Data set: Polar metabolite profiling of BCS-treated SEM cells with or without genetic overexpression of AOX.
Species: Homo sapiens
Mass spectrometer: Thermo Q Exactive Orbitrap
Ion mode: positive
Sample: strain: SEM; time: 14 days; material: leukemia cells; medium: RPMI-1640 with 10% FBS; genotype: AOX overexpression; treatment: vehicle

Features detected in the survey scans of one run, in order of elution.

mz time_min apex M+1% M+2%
742.531 1.81 5.9e5 36 -
882.595 1.81 4.7e5 - -
85.394 1.81 4.7e5 - -
758.212 1.81 4.2e5 - -
429.287 1.81 4.2e5 - -
371.313 1.81 3.1e5 - -
738.537 1.81 3.0e5 - -
415.271 1.81 2.7e5 - -
83.616 1.81 2.7e5 - -
648.624 1.81 2.5e5 - -
760.211 1.81 2.2e5 - -
573.205 1.81 1.7e5 - -
80.502 1.81 1.4e5 - -
87.397 1.83 5.2e5 - -
824.608 1.83 5.1e5 77 -
820.577 1.83 5.1e5 - -
822.593 1.83 5.0e5 - -
804.545 1.83 4.8e5 - -
81.504 1.83 4.8e5 - -
818.599 1.83 4.7e5 66 -
89.953 1.83 4.6e5 - -
824.645 1.83 3.9e5 - -
92.732 1.83 3.2e5 - -
693.553 1.83 3.0e5 - -
92.508 1.83 2.8e5 - -
90.289 1.83 2.8e5 - -
457.302 1.83 2.7e5 - -
637.300 1.83 2.6e5 - -
85.397 1.83 2.3e5 - -
740.550 1.83 2.1e5 - -
88.288 1.83 2.1e5 - -
870.986 1.86 5.9e5 - -
87.175 1.86 5.5e5 - -
716.516 1.86 5.5e5 - -
702.534 1.86 5.3e5 - -
336.324 1.86 5.1e5 - -
864.632 1.86 5.0e5 - -
805.549 1.86 4.4e5 - -
842.649 1.86 4.2e5 - -
742.568 1.86 4.1e5 - -
